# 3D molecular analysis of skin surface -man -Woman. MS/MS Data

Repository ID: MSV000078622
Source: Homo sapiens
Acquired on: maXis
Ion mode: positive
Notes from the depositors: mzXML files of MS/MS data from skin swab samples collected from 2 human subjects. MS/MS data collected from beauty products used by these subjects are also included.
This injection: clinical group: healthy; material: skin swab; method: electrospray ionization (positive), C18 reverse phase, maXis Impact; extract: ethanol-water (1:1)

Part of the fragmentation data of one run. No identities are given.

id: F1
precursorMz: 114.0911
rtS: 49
masses: [114.092, 113.965, 113.099, 113.067, 113.027]
heights: [999, 314, 391, 378, 307]

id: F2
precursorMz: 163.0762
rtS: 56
masses: [163.073, 148.115, 135.041, 122.094, 115.968, 109.026, 105.031]
heights: [999, 138, 348, 232, 261, 319, 290]

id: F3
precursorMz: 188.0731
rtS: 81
masses: [188.071, 180.185, 171.998, 170.092, 170.066, 166.190, 165.985, 163.937, 163.107, 161.010, 156.063, 153.096, 147.980, 147.948, 146.972, 146.060, 145.953, 145.084, 144.974, 144.079, 143.058, 141.957, 129.978, 125.984, 123.114, 119.981, 119.023, 118.937, 118.069, 116.953, 114.959, 114.113, 97.986]
heights: [999, 358, 117, 350, 350, 166, 275, 250, 225, 216, 316, 333, 191, 658, 325, 608, 308, 450, 200, 250, 408, 350, 333, 350, 250, 283, 333, 325, 966, 383, 350, 291, 117]

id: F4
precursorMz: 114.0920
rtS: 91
masses: [114.094, 84.935]
heights: [999, 219]

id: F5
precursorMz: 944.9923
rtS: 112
masses: [937.938, 931.895, 881.816, 869.595, 850.653, 813.016, 811.722, 799.087, 789.411, 754.470, 696.224, 649.051, 411.044, 404.878]
heights: [240, 360, 939, 839, 440, 559, 440, 619, 999, 660, 300, 639, 480, 859]

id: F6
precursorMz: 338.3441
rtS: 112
masses: [336.261, 313.146, 276.783, 273.123, 248.941, 244.791, 229.107, 225.153, 107.938, 91.050, 79.113]
heights: [441, 691, 573, 235, 646, 999, 455, 632, 132, 558, 544]

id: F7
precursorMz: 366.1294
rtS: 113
masses: [360.256, 321.246, 315.178, 305.241, 301.144, 283.133, 281.181, 259.123, 258.966, 243.109, 215.061]
heights: [386, 543, 701, 683, 596, 719, 999, 771, 316, 771, 421]

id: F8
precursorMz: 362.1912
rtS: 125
masses: [342.207, 341.192, 338.089, 309.918, 305.272, 295.089, 283.133, 253.879, 246.872, 246.844, 229.052, 217.035, 163.073, 100.959]
heights: [313, 382, 330, 339, 287, 321, 356, 391, 408, 382, 148, 252, 999, 434]

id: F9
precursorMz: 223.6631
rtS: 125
masses: [222.025, 205.123, 195.114, 191.175, 182.995, 172.949, 159.973, 141.955, 131.971, 80.931]
heights: [704, 524, 802, 475, 868, 590, 753, 622, 328, 999]

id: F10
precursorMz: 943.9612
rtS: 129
masses: [924.013, 841.910, 818.644, 803.058, 772.834, 744.612, 664.880, 548.947, 538.925, 490.954, 457.005, 439.910, 337.109]
heights: [490, 690, 363, 218, 744, 963, 635, 545, 581, 581, 545, 999, 654]

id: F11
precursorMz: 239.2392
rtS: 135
masses: [237.227, 237.161, 237.127, 237.104, 229.860, 220.090, 219.202, 205.186, 195.977, 195.145, 191.107, 179.109, 170.924, 170.082, 168.921, 167.141, 164.080, 163.076, 162.945, 137.131, 136.928, 136.126, 135.085, 127.088, 123.115, 113.965, 109.972, 103.056, 93.069, 86.951]
heights: [543, 543, 690, 573, 485, 514, 470, 735, 720, 632, 543, 676, 720, 485, 529, 514, 779, 573, 573, 573, 426, 720, 720, 485, 999, 661, 573, 543, 676, 485]

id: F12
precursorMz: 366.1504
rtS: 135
masses: [364.245, 349.064, 317.838, 311.163, 304.264, 301.376, 301.106, 295.205, 283.133, 243.100, 239.289, 95.086]
heights: [658, 613, 704, 908, 999, 568, 568, 908, 772, 840, 658, 863]

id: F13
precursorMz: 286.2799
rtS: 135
masses: [284.226, 271.205, 268.932, 261.239, 257.917, 257.249, 245.994, 243.218, 243.066, 227.150, 209.888, 195.857, 181.164, 180.963, 178.963, 170.131, 151.007, 131.113]
heights: [779, 660, 610, 592, 406, 626, 728, 559, 745, 542, 322, 508, 999, 677, 830, 339, 542, 762]

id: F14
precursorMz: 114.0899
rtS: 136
masses: [114.093, 113.108, 113.091, 113.068, 113.032, 113.017]
heights: [999, 373, 349, 246, 365, 230]

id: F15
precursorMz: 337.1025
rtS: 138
masses: [337.103, 335.255, 335.206, 335.171, 333.203, 321.214, 317.061, 316.055, 314.151, 313.150, 293.184, 286.048, 281.151, 279.258, 278.893, 277.207, 273.208, 270.946, 263.221, 258.896, 255.121, 253.094, 234.165, 231.181, 211.240, 198.179, 197.888, 195.009, 191.049, 187.029, 165.805, 155.176, 137.133, 133.092, 128.009]
heights: [999, 61, 86, 66, 50, 58, 55, 57, 67, 55, 55, 72, 66, 57, 73, 52, 63, 75, 55, 57, 61, 64, 63, 61, 49, 77, 44, 49, 75, 86, 67, 55, 73, 89, 55]

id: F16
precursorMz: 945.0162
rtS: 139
masses: [945.017, 945.006, 898.550, 897.054, 854.239, 822.863, 807.362, 787.438, 695.505, 686.047, 675.324, 669.899, 619.310, 586.149, 548.877, 454.036, 451.046, 432.428, 422.188, 401.265, 382.940, 375.144, 366.124]
heights: [654, 581, 291, 581, 400, 799, 908, 236, 690, 236, 527, 272, 508, 654, 635, 291, 763, 508, 799, 672, 999, 109, 581]

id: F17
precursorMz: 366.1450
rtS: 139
masses: [364.230, 358.094, 351.235, 347.311, 342.229, 342.174, 329.027, 325.958, 301.151, 283.904, 283.254, 283.143, 281.177, 278.092, 243.106, 191.779, 167.097, 152.056, 113.055, 107.855, 80.874]
heights: [382, 587, 500, 455, 617, 573, 411, 514, 999, 617, 500, 661, 470, 573, 543, 558, 676, 426, 235, 382, 264]

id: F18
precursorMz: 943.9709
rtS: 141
masses: [930.400, 922.017, 907.791, 885.520, 882.241, 878.692, 869.477, 868.861, 866.123, 853.192, 807.067, 803.774, 784.536, 780.939, 773.066, 722.115, 699.305, 691.359, 673.830, 570.602, 501.158, 498.178, 466.946, 426.118, 372.842]
heights: [254, 254, 381, 436, 599, 781, 436, 781, 345, 726, 345, 527, 999, 490, 309, 690, 400, 509, 672, 109, 726, 563, 599, 490, 509]

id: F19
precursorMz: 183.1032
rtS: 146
masses: [183.103, 181.089, 161.971, 159.968, 155.035, 143.013, 141.960, 127.962, 125.987, 125.072, 123.048, 114.148, 100.932, 97.970]
heights: [428, 270, 365, 634, 262, 309, 999, 159, 380, 246, 357, 317, 341, 285]

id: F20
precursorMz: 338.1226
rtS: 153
masses: [335.969, 331.055, 322.049, 313.139, 304.129, 299.289, 295.075, 293.171, 283.163, 275.090, 256.844, 255.083, 250.939, 227.075, 218.931, 197.093, 142.998, 130.064, 119.132, 99.976]
heights: [685, 555, 722, 814, 832, 592, 832, 629, 962, 832, 888, 981, 629, 722, 999, 740, 759, 907, 832, 222]

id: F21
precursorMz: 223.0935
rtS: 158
masses: [221.076, 207.141, 207.012, 206.085, 195.126, 153.922, 135.078, 133.078, 131.083, 121.069]
heights: [770, 916, 979, 791, 541, 520, 979, 853, 895, 999]

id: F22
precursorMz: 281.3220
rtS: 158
masses: [279.120, 275.030, 265.250, 263.140, 263.089, 247.107, 238.114, 237.948, 235.895, 227.156, 225.225, 224.097, 223.100, 208.949, 205.026, 189.068, 133.101, 104.061, 103.984, 83.989]
heights: [999, 596, 774, 500, 709, 661, 177, 532, 661, 870, 677, 661, 612, 629, 725, 209, 709, 209, 741, 467]

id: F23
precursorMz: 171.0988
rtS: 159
masses: [171.102, 169.047, 160.061, 153.098, 151.049, 135.845, 134.937, 132.003, 93.057]
heights: [999, 235, 338, 330, 411, 110, 309, 345, 345]

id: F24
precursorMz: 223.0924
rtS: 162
masses: [223.095, 221.074, 207.975, 181.059, 173.067, 169.125, 165.055, 110.953]
heights: [999, 396, 157, 149, 330, 190, 107, 314]

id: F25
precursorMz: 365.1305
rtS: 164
masses: [365.135, 363.163, 347.281, 346.280, 344.228, 324.171, 319.166, 313.109, 307.261, 306.354, 283.160, 277.147, 265.084, 261.158, 238.218, 238.111, 205.072, 196.025, 193.093, 102.022]
heights: [999, 27, 65, 61, 99, 65, 67, 108, 83, 126, 90, 79, 67, 90, 144, 74, 103, 85, 128, 103]

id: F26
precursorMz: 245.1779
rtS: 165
masses: [243.221, 243.174, 243.141, 243.087, 229.131, 227.177, 227.126, 225.072, 221.006, 219.998, 203.144, 198.137, 197.132, 186.137, 177.075, 173.995, 169.058, 155.141, 134.079, 129.061, 113.969]
heights: [999, 635, 756, 432, 513, 608, 540, 580, 203, 405, 540, 176, 635, 176, 500, 500, 716, 459, 783, 567, 621]

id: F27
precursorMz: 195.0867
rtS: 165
masses: [195.088, 193.098, 148.253, 146.791, 138.075, 103.641]
heights: [999, 121, 236, 151, 285, 164]

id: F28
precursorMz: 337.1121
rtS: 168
masses: [335.233, 335.197, 335.150, 333.214, 329.074, 318.782, 317.270, 313.020, 311.059, 301.158, 298.216, 297.010, 296.130, 294.129, 287.325, 275.087, 272.094, 268.266, 263.018, 261.159, 259.072, 229.803, 223.097, 219.149, 188.833, 183.100, 182.065, 181.049, 172.115, 171.111, 145.089, 138.049, 122.037, 105.976]
heights: [578, 609, 718, 593, 765, 578, 874, 578, 968, 687, 718, 640, 562, 656, 874, 671, 781, 828, 671, 609, 999, 999, 562, 656, 703, 593, 671, 906, 859, 656, 640, 750, 750, 656]

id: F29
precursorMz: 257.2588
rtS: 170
masses: [254.956, 249.101, 237.212, 219.220, 206.128, 197.194, 196.909, 195.092, 183.103, 173.974, 168.151, 143.077, 125.065, 101.954, 99.045, 97.078]
heights: [650, 616, 583, 883, 816, 833, 566, 899, 782, 700, 999, 600, 766, 683, 766, 700]

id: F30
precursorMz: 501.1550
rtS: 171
masses: [501.160, 499.507, 499.458, 499.138, 457.086, 430.068, 424.071, 405.098, 399.087, 368.149, 343.099, 339.045, 317.082, 301.130, 300.150, 288.000, 279.122, 270.066, 257.993, 228.090, 195.076, 184.112, 139.082, 82.104]
heights: [999, 44, 105, 194, 144, 216, 178, 189, 144, 155, 216, 194, 250, 228, 150, 161, 216, 222, 272, 100, 278, 322, 255, 228]

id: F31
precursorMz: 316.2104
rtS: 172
masses: [316.211, 314.179, 307.097, 305.053, 299.279, 296.112, 294.085, 281.098, 268.169, 264.087, 251.103, 249.110, 246.085, 235.105, 233.003, 227.081, 209.085, 209.053, 205.058, 204.955, 194.059, 193.040, 170.009, 160.989, 153.036, 151.036, 150.063, 149.060, 143.048, 139.040, 133.025, 129.104, 128.075, 105.062, 102.090, 96.090]
heights: [999, 86, 88, 88, 92, 92, 107, 99, 96, 88, 103, 94, 94, 116, 107, 105, 88, 96, 96, 111, 189, 84, 109, 88, 133, 101, 161, 150, 94, 94, 99, 96, 92, 111, 133, 118]

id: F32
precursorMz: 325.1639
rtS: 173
masses: [325.162, 323.229, 323.141, 319.092, 316.664, 310.125, 309.824, 309.151, 303.290, 303.102, 292.840, 285.285, 281.034, 279.115, 278.119, 267.259, 265.106, 249.988, 246.185, 230.223, 226.113, 211.133, 193.193, 155.072, 140.067, 118.128]
heights: [999, 235, 907, 495, 344, 302, 210, 260, 319, 336, 420, 311, 218, 361, 403, 277, 361, 269, 227, 319, 243, 479, 260, 411, 302, 487]

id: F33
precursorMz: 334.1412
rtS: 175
masses: [334.145, 332.219, 316.194, 315.126, 313.200, 303.113, 301.120, 288.105, 283.105, 276.909, 265.162, 254.124, 239.064, 221.113, 213.095, 208.972, 206.225, 205.088, 197.085, 188.066, 185.020, 182.057, 178.120, 167.089, 167.064, 159.088, 158.131, 151.044, 137.056, 124.055, 122.041, 118.066, 105.032]
heights: [690, 545, 781, 672, 708, 708, 654, 672, 999, 527, 781, 654, 745, 854, 781, 726, 363, 690, 745, 436, 654, 254, 109, 781, 418, 599, 781, 654, 708, 654, 618, 672, 818]

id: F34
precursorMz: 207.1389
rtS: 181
masses: [188.122, 153.093, 151.117, 151.036, 149.093, 131.088, 126.096, 123.116, 111.083]
heights: [727, 999, 681, 976, 727, 976, 976, 772, 840]

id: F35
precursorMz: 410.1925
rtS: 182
masses: [410.194, 408.277, 408.249, 408.179, 408.128, 407.674, 407.152, 401.708, 400.134, 391.293, 391.191, 373.127, 369.135, 368.176, 358.185, 355.681, 346.296, 341.244, 339.213, 326.055, 282.976, 282.708, 280.177, 279.112, 275.100, 265.114, 249.107, 239.125, 207.129, 195.092, 186.064, 143.065, 131.074, 129.102]
heights: [464, 660, 625, 553, 660, 821, 785, 999, 589, 321, 553, 767, 606, 625, 410, 178, 286, 535, 500, 606, 731, 268, 553, 642, 803, 856, 678, 731, 571, 606, 731, 660, 660, 606]

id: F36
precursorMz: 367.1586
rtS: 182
masses: [365.233, 365.199, 365.139, 364.971, 364.750, 364.302, 363.197, 361.682, 355.208, 352.157, 349.112, 348.852, 344.069, 339.103, 338.206, 319.120, 311.104, 306.734, 304.285, 291.014, 253.018, 247.138, 219.111, 200.887, 200.030, 182.100, 176.012, 146.052, 121.095, 118.965, 107.050]
heights: [109, 125, 999, 92, 92, 60, 142, 43, 77, 77, 80, 70, 104, 77, 133, 51, 58, 39, 92, 101, 65, 43, 121, 106, 109, 87, 92, 68, 125, 92, 82]

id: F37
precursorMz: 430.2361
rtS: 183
masses: [428.213, 427.996, 427.336, 427.233, 415.240, 415.179, 413.226, 412.187, 411.214, 405.988, 400.277, 398.090, 389.176, 389.044, 381.189, 375.140, 372.658, 358.114, 343.195, 342.211, 321.125, 317.038, 315.115, 273.057, 258.105, 251.127, 242.170, 241.130, 233.082, 231.993, 229.040, 216.148, 198.970, 189.128, 176.982, 167.048]
heights: [782, 999, 478, 565, 536, 362, 463, 680, 825, 232, 680, 478, 724, 203, 275, 796, 145, 405, 333, 594, 608, 739, 695, 622, 492, 637, 348, 579, 550, 680, 550, 984, 492, 420, 565, 478]

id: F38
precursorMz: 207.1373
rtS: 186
masses: [205.077, 197.043, 191.178, 189.131, 186.110, 181.952, 173.127, 171.121, 163.983, 151.041, 149.097, 125.052, 121.102, 101.002]
heights: [803, 928, 856, 642, 642, 696, 928, 464, 678, 999, 892, 839, 642, 928]

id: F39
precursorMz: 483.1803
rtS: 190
masses: [483.182, 481.074, 480.746, 480.240, 479.930, 461.954, 420.839, 414.154, 408.193, 370.264, 364.070, 344.110, 337.105, 315.133, 303.106, 297.109, 288.994, 283.150, 281.138, 269.085, 268.146, 267.094, 261.101, 247.120, 226.101, 222.061, 221.068, 209.001, 199.079, 185.099, 181.063, 172.886, 163.079, 149.020, 128.072, 115.034]
heights: [999, 100, 86, 139, 98, 92, 86, 108, 86, 90, 116, 88, 86, 90, 84, 82, 77, 88, 94, 88, 82, 82, 106, 90, 177, 92, 80, 92, 100, 116, 106, 75, 90, 94, 77, 88]

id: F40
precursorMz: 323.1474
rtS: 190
masses: [323.144, 321.186, 321.132, 321.116, 307.191, 307.073, 306.121, 305.178, 305.153, 304.066, 303.161, 289.160, 287.136, 285.281, 283.294, 283.130, 281.148, 274.114, 267.058, 265.107, 249.258, 239.178, 235.117, 230.156, 225.043, 225.019, 219.014, 205.103, 199.060, 191.151, 181.075, 181.057, 170.045, 169.133, 111.034, 98.983]
heights: [999, 340, 280, 333, 303, 325, 379, 280, 288, 250, 250, 288, 295, 257, 310, 295, 295, 454, 265, 318, 379, 280, 371, 340, 462, 295, 310, 318, 295, 379, 318, 325, 447, 348, 363, 401]
